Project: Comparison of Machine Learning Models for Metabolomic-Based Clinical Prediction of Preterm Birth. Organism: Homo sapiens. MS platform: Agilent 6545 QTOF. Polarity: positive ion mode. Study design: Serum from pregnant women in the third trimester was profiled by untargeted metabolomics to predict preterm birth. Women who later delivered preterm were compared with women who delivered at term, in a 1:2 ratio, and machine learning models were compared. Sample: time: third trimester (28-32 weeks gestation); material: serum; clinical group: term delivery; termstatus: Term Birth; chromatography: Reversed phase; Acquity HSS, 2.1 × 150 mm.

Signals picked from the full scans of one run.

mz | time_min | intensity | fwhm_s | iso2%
235.153 | 5.58 | 1.7e3 | 6 | -
305.098 | 5.58 | 1.2e3 | 3 | -
355.135 | 5.58 | 1.1e3 | 5 | -
217.989 | 5.58 | 7.4e2 | 4 | -
160.991 | 5.59 | 3.7e3 | 4 | -
283.151 | 5.59 | 3.0e3 | 5 | -
197.115 | 5.59 | 1.8e3 | 5 | -
403.228 | 5.59 | 7.2e2 | 8 | -
208.034 | 5.59 | 1.3e3 | 4 | -
329.155 | 5.59 | 1.2e3 | 12 | -
231.170 | 5.60 | 1.3e3 | 4 | -
287.175 | 5.60 | 2.1e3 | 5 | -
331.151 | 5.60 | 1.4e3 | 3 | -
612.363 | 5.61 | 7.9e2 | 7 | -
281.098 | 5.61 | 7.7e2 | 6 | -
285.166 | 5.62 | 3.8e3 | 3 | -
249.109 | 5.62 | 2.1e3 | 10 | -
221.078 | 5.62 | 1.5e3 | 4 | -
217.081 | 5.62 | 1.3e3 | 7 | -
444.315 | 5.62 | 7.6e2 | 9 | -
611.359 | 5.63 | 3.1e3 | 6 | -
271.114 | 5.63 | 3.1e3 | 5 | -
293.135 | 5.63 | 1.2e3 | 6 | -
237.145 | 5.63 | 1.1e3 | 6 | -
315.155 | 5.63 | 1.0e3 | 5 | -
205.083 | 5.63 | 9.4e2 | 9 | -
275.079 | 5.63 | 2.5e3 | 4 | -
135.554 | 5.63 | 2.0e3 | 4 | -
238.141 | 5.63 | 1.4e3 | 3 | -
172.027 | 5.63 | 1.4e3 | 3 | -
191.128 | 5.63 | 1.0e3 | 4 | -
131.001 | 5.64 | 3.1e3 | 4 | -
210.101 | 5.64 | 2.8e3 | 3 | -
167.118 | 5.64 | 2.3e3 | 4 | -
208.130 | 5.64 | 1.9e3 | 8 | -
99.080 | 5.64 | 1.4e3 | 3 | -
337.124 | 5.64 | 1.3e3 | 4 | -
109.101 | 5.64 | 9.6e2 | 8 | -
188.000 | 5.64 | 7.1e2 | 4 | -
213.110 | 5.64 | 2.8e3 | 6 | -
235.093 | 5.64 | 9.7e2 | 5 | -
295.114 | 5.64 | 8.4e2 | 5 | -
265.140 | 5.65 | 2.0e3 | 6 | -
419.223 | 5.65 | 1.6e3 | 8 | -
292.069 | 5.65 | 9.0e2 | 4 | -
105.033 | 5.65 | 8.1e2 | 4 | -
307.150 | 5.65 | 1.1e3 | 7 | -
186.221 | 5.65 | 1.1e3 | 4 | -
162.090 | 5.66 | 1.1e3 | 3 | -
303.119 | 5.66 | 9.7e2 | 4 | -
253.104 | 5.68 | 5.7e3 | 3 | -
235.130 | 5.68 | 1.1e3 | 4 | -
177.088 | 5.68 | 1.0e3 | 5 | -
234.111 | 5.69 | 9.3e2 | 4 | -
128.107 | 5.69 | 1.5e3 | 4 | -
488.341 | 5.69 | 8.6e2 | 8 | -
198.148 | 5.70 | 3.1e3 | 4 | -
655.385 | 5.70 | 1.8e3 | 5 | -
339.187 | 5.70 | 1.2e3 | 6 | -
420.230 | 5.70 | 8.7e2 | 5 | -
270.138 | 5.70 | 9.8e2 | 4 | -
207.158 | 5.72 | 4.9e3 | 3 | 42
494.300 | 5.73 | 1.9e3 | 8 | -
224.185 | 5.73 | 9.5e2 | 4 | -
199.094 | 5.73 | 7.2e2 | 9 | -
333.143 | 5.73 | 5.1e3 | 4 | -
291.114 | 5.73 | 8.1e2 | 5 | -
123.057 | 5.73 | 7.1e2 | 4 | -
287.145 | 5.74 | 3.4e3 | 10 | -
192.065 | 5.74 | 1.1e3 | 4 | -
176.071 | 5.74 | 7.6e2 | 3 | -
397.145 | 5.76 | 8.5e2 | 6 | -
224.126 | 5.76 | 1.0e3 | 4 | -
699.411 | 5.76 | 8.9e2 | 6 | -
463.249 | 5.77 | 1.4e3 | 9 | -
361.201 | 5.77 | 1.3e3 | 7 | -
257.098 | 5.77 | 1.3e3 | 19 | -
241.140 | 5.77 | 9.2e2 | 14 | -
155.046 | 5.77 | 1.7e3 | 3 | -
245.174 | 5.77 | 1.6e3 | 3 | -
355.125 | 5.77 | 1.5e3 | 4 | -
309.226 | 5.77 | 1.3e3 | 7 | -
195.099 | 5.78 | 3.7e3 | 5 | -
299.144 | 5.78 | 1.7e3 | 6 | -
387.130 | 5.78 | 1.2e3 | 2 | -
273.166 | 5.78 | 1.1e3 | 4 | -
310.200 | 5.78 | 8.3e2 | 5 | -
369.150 | 5.79 | 1.6e3 | 5 | -
311.109 | 5.79 | 1.5e3 | 4 | -
267.030 | 5.79 | 7.4e2 | 3 | -
301.161 | 5.79 | 2.4e3 | 11 | -
210.111 | 5.79 | 1.7e3 | 3 | -
246.094 | 5.79 | 1.3e3 | 3 | -
174.091 | 5.80 | 9.0e2 | 6 | -
343.135 | 5.80 | 2.0e3 | 3 | -
309.129 | 5.80 | 1.5e3 | 4 | -
216.159 | 5.80 | 7.0e2 | 4 | -
238.141 | 5.81 | 3.6e3 | 3 | -
300.216 | 5.81 | 1.4e3 | 3 | -
200.127 | 5.82 | 3.3e3 | 3 | -
249.109 | 5.83 | 2.3e3 | 6 | -
383.213 | 5.84 | 1.2e3 | 7 | -
206.115 | 5.84 | 1.1e3 | 3 | -
99.080 | 5.84 | 5.6e3 | 5 | -
269.098 | 5.84 | 1.6e3 | 5 | -
297.170 | 5.84 | 1.4e3 | 3 | -
219.098 | 5.84 | 1.2e3 | 8 | -
343.066 | 5.84 | 1.1e3 | 3 | -
251.088 | 5.84 | 7.8e2 | 9 | -
311.145 | 5.85 | 4.1e3 | 3 | -
482.189 | 5.85 | 3.6e3 | 3 | -
71.085 | 5.85 | 3.0e3 | 5 | -
247.085 | 5.85 | 2.9e3 | 3 | -
188.000 | 5.85 | 2.7e3 | 5 | -
191.128 | 5.85 | 2.4e3 | 3 | -
161.063 | 5.85 | 2.0e3 | 7 | -
405.206 | 5.85 | 2.0e3 | 2 | -
218.087 | 5.85 | 1.4e3 | 3 | -
307.155 | 5.85 | 1.3e3 | 3 | -
321.122 | 5.85 | 1.1e3 | 3 | -
337.093 | 5.85 | 1.0e3 | 2 | -
419.194 | 5.85 | 9.8e2 | 3 | -
292.069 | 5.85 | 4.8e3 | 5 | -
172.028 | 5.85 | 4.2e3 | 6 | -
434.158 | 5.85 | 3.0e3 | 3 | -
235.092 | 5.85 | 2.4e3 | 6 | -
202.112 | 5.85 | 1.8e3 | 3 | -
212.097 | 5.85 | 1.7e3 | 3 | -
155.038 | 5.85 | 1.6e3 | 4 | -
507.275 | 5.85 | 1.4e3 | 9 | -
281.097 | 5.85 | 1.1e3 | 4 | -
229.075 | 5.85 | 1.1e3 | 4 | -
425.211 | 5.85 | 1.0e3 | 3 | -
112.990 | 5.85 | 1.0e3 | 5 | -
223.048 | 5.85 | 9.9e2 | 3 | -
290.044 | 5.85 | 8.8e2 | 6 | -
291.050 | 5.85 | 8.0e2 | 4 | -
581.349 | 5.86 | 5.5e3 | 8 | -
295.114 | 5.86 | 3.1e3 | 3 | -
136.056 | 5.86 | 1.4e3 | 6 | -
86.517 | 5.86 | 8.7e2 | 6 | -
156.067 | 5.86 | 8.2e2 | 4 | -
203.065 | 5.87 | 1.8e3 | 3 | -
351.134 | 5.87 | 1.3e3 | 3 | -
174.185 | 5.87 | 1.1e3 | 4 | -
375.234 | 5.87 | 5.2e3 | 8 | -
582.352 | 5.87 | 1.5e3 | 7 | -
241.104 | 5.87 | 1.1e3 | 8 | -
194.088 | 5.87 | 9.1e2 | 4 | -
281.135 | 5.88 | 1.4e3 | 6 | -
239.124 | 5.89 | 5.4e3 | 6 | -
329.192 | 5.89 | 2.9e3 | 6 | -
283.151 | 5.89 | 2.5e3 | 4 | -
265.103 | 5.89 | 1.2e3 | 4 | -
376.237 | 5.89 | 8.3e2 | 8 | -
259.151 | 5.90 | 3.4e3 | 3 | -
285.129 | 5.92 | 1.7e3 | 4 | -
405.227 | 5.92 | 1.0e3 | 6 | -
293.135 | 5.92 | 1.6e3 | 5 | -
224.162 | 5.92 | 7.8e2 | 4 | -
229.141 | 5.93 | 4.7e3 | 4 | -
355.125 | 5.93 | 1.4e3 | 4 | -
551.301 | 5.94 | 1.1e3 | 7 | -
222.146 | 5.94 | 9.0e2 | 4 | -
343.172 | 5.94 | 8.6e2 | 6 | -
625.375 | 5.95 | 4.1e3 | 7 | -
148.075 | 5.95 | 7.8e2 | 4 | -
251.184 | 5.95 | 7.4e2 | 3 | -
149.059 | 5.95 | 2.8e3 | 3 | -
211.097 | 5.95 | 1.2e3 | 3 | -
105.033 | 5.95 | 9.6e2 | 4 | -
427.239 | 5.95 | 9.3e2 | 5 | -
211.095 | 5.96 | 9.5e2 | 6 | -
289.140 | 5.97 | 1.5e3 | 4 | -
152.016 | 5.97 | 1.4e3 | 3 | -
327.177 | 5.97 | 1.1e3 | 4 | -
353.155 | 5.97 | 7.3e2 | 5 | -
139.111 | 5.98 | 1.6e3 | 4 | -
157.122 | 5.98 | 9.5e2 | 4 | -
195.099 | 5.99 | 3.1e3 | 4 | -
144.138 | 5.99 | 2.5e3 | 3 | -
326.193 | 5.99 | 1.7e3 | 3 | -
243.156 | 6.00 | 5.5e3 | 5 | -
333.143 | 6.00 | 4.4e3 | 3 | 7
346.195 | 6.00 | 1.7e3 | 8 | -
262.140 | 6.00 | 1.1e3 | 4 | -
209.078 | 6.00 | 8.1e2 | 5 | -
337.124 | 6.01 | 4.6e3 | 4 | -
217.081 | 6.01 | 1.1e3 | 9 | -
288.216 | 6.01 | 8.9e2 | 3 | -
669.401 | 6.01 | 2.1e3 | 7 | -
125.541 | 6.01 | 8.7e2 | 4 | -
595.328 | 6.02 | 8.0e2 | 7 | -
283.114 | 6.03 | 2.5e3 | 7 | -
265.188 | 6.03 | 1.0e3 | 3 | -
149.023 | 6.05 | 1.3e3 | 3 | -
341.156 | 6.05 | 4.6e3 | 5 | -
181.122 | 6.05 | 2.0e3 | 4 | -
713.427 | 6.06 | 1.2e3 | 7 | -
368.208 | 6.07 | 2.0e3 | 7 | -
177.148 | 6.07 | 1.1e3 | 4 | -
111.080 | 6.07 | 1.3e3 | 5 | -
352.172 | 6.07 | 1.1e3 | 3 | -
167.106 | 6.07 | 9.0e2 | 5 | -
261.106 | 6.08 | 1.2e3 | 3 | -
247.153 | 6.08 | 2.6e3 | 5 | -
387.198 | 6.08 | 7.6e2 | 6 | -
327.140 | 6.09 | 2.7e3 | 4 | -
163.567 | 6.09 | 2.7e3 | 5 | -
313.161 | 6.09 | 1.8e3 | 8 | -
291.117 | 6.10 | 2.8e3 | 4 | -
235.130 | 6.10 | 2.7e3 | 9 | -
317.192 | 6.10 | 1.5e3 | 3 | -
223.093 | 6.10 | 1.5e3 | 5 | -
285.100 | 6.10 | 1.3e3 | 3 | -
257.135 | 6.10 | 1.1e3 | 9 | -
143.054 | 6.10 | 2.1e3 | 4 | -
257.117 | 6.11 | 7.9e2 | 3 | -
236.128 | 6.11 | 7.5e2 | 5 | -
172.133 | 6.12 | 1.3e3 | 4 | -
239.088 | 6.12 | 5.3e3 | 3 | -
287.146 | 6.12 | 1.1e3 | 6 | -
433.239 | 6.12 | 7.9e2 | 12 | -
390.221 | 6.13 | 1.9e3 | 8 | -
231.060 | 6.13 | 1.2e3 | 3 | -
194.114 | 6.13 | 8.8e2 | 3 | -
192.100 | 6.14 | 1.2e3 | 3 | -
263.124 | 6.14 | 1.2e3 | 7 | -
279.119 | 6.14 | 9.3e2 | 8 | -
508.315 | 6.14 | 1.8e3 | 8 | -
287.182 | 6.15 | 3.2e3 | 6 | -
301.161 | 6.15 | 8.8e2 | 10 | -
287.080 | 6.15 | 8.6e2 | 3 | -
295.114 | 6.16 | 3.5e3 | 8 | -
141.554 | 6.16 | 2.3e3 | 3 | -
185.117 | 6.16 | 2.1e3 | 4 | -
164.107 | 6.16 | 1.8e3 | 3 | -
339.176 | 6.16 | 1.1e3 | 6 | -
552.342 | 6.17 | 1.8e3 | 8 | -
293.135 | 6.18 | 1.5e3 | 5 | -
477.265 | 6.18 | 9.4e2 | 10 | -
265.140 | 6.19 | 1.8e3 | 9 | -
147.080 | 6.19 | 1.2e3 | 5 | -
211.094 | 6.19 | 3.1e3 | 4 | -
412.234 | 6.19 | 1.6e3 | 8 | -
134.546 | 6.19 | 1.2e3 | 4 | -
171.101 | 6.19 | 1.2e3 | 5 | -
208.094 | 6.19 | 1.1e3 | 4 | -
232.989 | 6.19 | 9.9e2 | 4 | -
254.971 | 6.19 | 8.9e2 | 3 | -
233.076 | 6.20 | 1.7e3 | 4 | -
125.541 | 6.20 | 7.4e2 | 4 | -
227.059 | 6.21 | 1.1e3 | 4 | -
312.178 | 6.22 | 1.0e3 | 4 | -
244.262 | 6.22 | 7.8e2 | 4 | -
361.218 | 6.23 | 1.1e3 | 3 | -
233.114 | 6.23 | 1.4e3 | 15 | -
434.247 | 6.24 | 1.3e3 | 8 | -
302.231 | 6.24 | 1.0e3 | 3 | -
241.140 | 6.24 | 1.6e3 | 5 | -
61.007 | 6.24 | 9.9e2 | 28 | -
305.134 | 6.26 | 1.1e3 | 7 | -
327.176 | 6.26 | 1.1e3 | 5 | -
341.192 | 6.27 | 7.8e2 | 5 | -
237.109 | 6.28 | 4.5e3 | 5 | -
362.230 | 6.28 | 1.4e3 | 3 | -
521.291 | 6.28 | 1.0e3 | 10 | -
456.260 | 6.28 | 9.3e2 | 8 | -
198.085 | 6.28 | 7.8e2 | 8 | -
144.138 | 6.29 | 3.7e3 | 4 | -
323.145 | 6.29 | 1.3e3 | 9 | -
205.131 | 6.29 | 1.0e3 | 4 | -
639.391 | 6.29 | 4.8e3 | 8 | -
205.083 | 6.29 | 4.1e3 | 4 | -
355.171 | 6.30 | 1.1e3 | 4 | -
264.156 | 6.31 | 1.4e3 | 3 | -
640.394 | 6.31 | 1.3e3 | 8 | -
303.119 | 6.32 | 4.6e3 | 4 | -
267.119 | 6.32 | 2.3e3 | 4 | -
302.231 | 6.32 | 9.5e2 | 4 | -
241.104 | 6.32 | 9.2e2 | 4 | -
242.175 | 6.32 | 1.9e3 | 3 | -
105.033 | 6.32 | 1.9e3 | 3 | -
478.273 | 6.32 | 7.6e2 | 7 | -
285.166 | 6.33 | 1.0e3 | 7 | -
302.031 | 6.33 | 8.3e2 | 3 | -
223.093 | 6.33 | 2.8e3 | 4 | -
683.417 | 6.34 | 2.5e3 | 9 | -
353.202 | 6.34 | 2.1e3 | 8 | -
247.093 | 6.34 | 2.0e3 | 4 | -
149.059 | 6.34 | 7.9e2 | 4 | -
217.081 | 6.34 | 7.1e2 | 4 | -
303.083 | 6.34 | 1.3e3 | 4 | -
133.064 | 6.34 | 1.2e3 | 4 | -
155.106 | 6.34 | 8.6e2 | 5 | -
126.548 | 6.34 | 7.3e2 | 4 | -
261.109 | 6.35 | 3.3e3 | 4 | -
565.317 | 6.35 | 9.9e2 | 9 | -
363.215 | 6.35 | 2.1e3 | 3 | -
684.419 | 6.35 | 8.1e2 | 8 | -
227.126 | 6.37 | 8.6e2 | 7 | -
209.114 | 6.38 | 5.1e3 | 4 | -
222.146 | 6.38 | 4.5e3 | 8 | -
230.174 | 6.38 | 1.6e3 | 3 | -
609.343 | 6.38 | 9.3e2 | 7 | -
375.216 | 6.39 | 2.8e3 | 8 | -
212.164 | 6.39 | 1.9e3 | 3 | -
176.107 | 6.39 | 7.2e2 | 6 | -
299.145 | 6.39 | 2.0e3 | 5 | -
235.093 | 6.40 | 1.2e3 | 4 | -
190.086 | 6.40 | 7.9e2 | 3 | -
727.443 | 6.41 | 1.4e3 | 8 | -
197.115 | 6.41 | 7.3e2 | 5 | -
339.140 | 6.42 | 7.1e2 | 11 | -
307.150 | 6.42 | 1.6e3 | 5 | -
389.249 | 6.43 | 5.2e3 | 7 | -
134.096 | 6.44 | 2.3e3 | 4 | -
771.469 | 6.44 | 7.5e2 | 8 | -
397.229 | 6.44 | 2.6e3 | 8 | -
329.156 | 6.44 | 1.4e3 | 7 | -
293.194 | 6.44 | 1.1e3 | 6 | -
342.106 | 6.44 | 7.7e2 | 4 | -
122.096 | 6.45 | 1.1e3 | 6 | -
193.062 | 6.45 | 8.0e2 | 4 | -
105.033 | 6.46 | 8.7e2 | 4 | -
293.135 | 6.47 | 2.4e3 | 7 | -
246.242 | 6.47 | 3.4e3 | 3 | -
195.099 | 6.47 | 1.5e3 | 5 | -
433.276 | 6.48 | 2.4e3 | 8 | -
309.129 | 6.48 | 1.4e3 | 4 | -
341.192 | 6.48 | 1.2e3 | 4 | -
367.135 | 6.49 | 3.2e3 | 3 | -
419.242 | 6.49 | 2.3e3 | 8 | -
241.104 | 6.49 | 1.2e3 | 4 | -
265.103 | 6.49 | 1.0e3 | 7 | -
381.187 | 6.49 | 7.3e2 | 4 | -
257.135 | 6.51 | 8.4e2 | 5 | -
441.255 | 6.51 | 1.9e3 | 8 | -
314.231 | 6.51 | 1.0e3 | 4 | -
478.305 | 6.51 | 8.6e2 | 9 | -
339.176 | 6.52 | 2.7e3 | 8 | -
214.143 | 6.52 | 2.5e3 | 3 | -
216.195 | 6.52 | 1.4e3 | 3 | -
356.205 | 6.52 | 1.3e3 | 3 | -
477.302 | 6.53 | 4.6e3 | 8 | -
219.174 | 6.54 | 1.6e3 | 4 | -
302.031 | 6.54 | 1.3e3 | 4 | -
237.145 | 6.54 | 3.3e3 | 9 | -
251.161 | 6.55 | 1.1e3 | 8 | -
219.097 | 6.55 | 1.0e3 | 5 | -
157.122 | 6.55 | 8.8e2 | 4 | -
463.769 | 6.56 | 7.7e2 | 8 | -
107.085 | 6.56 | 7.3e2 | 8 | -
382.205 | 6.56 | 7.2e2 | 10 | -
146.547 | 6.57 | 1.0e3 | 3 | -
521.328 | 6.58 | 5.5e3 | 9 | 5
235.093 | 6.58 | 2.9e3 | 3 | -
178.099 | 6.58 | 1.8e3 | 3 | -
463.268 | 6.58 | 1.7e3 | 8 | -
280.187 | 6.58 | 7.2e2 | 6 | -
205.122 | 6.58 | 2.4e3 | 4 | -
121.089 | 6.58 | 1.6e3 | 4 | -
485.281 | 6.58 | 1.3e3 | 7 | -
257.075 | 6.58 | 7.6e2 | 3 | -
148.112 | 6.59 | 4.6e3 | 3 | -
277.176 | 6.59 | 1.9e3 | 3 | -
370.257 | 6.60 | 1.7e3 | 3 | -
566.357 | 6.60 | 1.5e3 | 8 | -
327.212 | 6.60 | 1.1e3 | 11 | -
216.099 | 6.60 | 9.9e2 | 4 | -
263.124 | 6.60 | 1.9e3 | 8 | -
236.161 | 6.60 | 1.4e3 | 3 | -
260.221 | 6.60 | 7.7e2 | 4 | -
267.120 | 6.61 | 5.6e3 | 4 | -
224.126 | 6.61 | 5.4e3 | 6 | -
170.575 | 6.61 | 1.9e3 | 4 | -
157.083 | 6.61 | 7.8e2 | 49 | -
243.158 | 6.62 | 3.4e3 | 3 | -
287.182 | 6.62 | 2.6e3 | 4 | -
305.133 | 6.62 | 2.3e3 | 4 | -
171.138 | 6.62 | 1.1e3 | 4 | -
150.062 | 6.62 | 9.8e2 | 5 | -
299.116 | 6.62 | 7.3e2 | 3 | -
261.169 | 6.63 | 3.5e3 | 3 | -
331.208 | 6.63 | 3.1e3 | 6 | -
333.129 | 6.63 | 7.7e2 | 4 | -
214.143 | 6.64 | 2.5e3 | 4 | -
507.294 | 6.64 | 9.0e2 | 8 | -
352.172 | 6.64 | 3.2e3 | 3 | -
281.135 | 6.66 | 1.2e3 | 6 | -
176.107 | 6.66 | 7.8e2 | 4 | -
100.075 | 6.66 | 7.1e2 | 14 | -
269.114 | 6.66 | 1.9e3 | 4 | -
310.198 | 6.66 | 1.3e3 | 5 | -
241.176 | 6.67 | 1.0e3 | 3 | -
321.166 | 6.68 | 9.6e2 | 10 | -
257.135 | 6.69 | 8.2e2 | 6 | -
654.409 | 6.69 | 1.3e3 | 8 | -
314.164 | 6.69 | 8.3e2 | 5 | -
331.150 | 6.70 | 2.0e3 | 5 | -
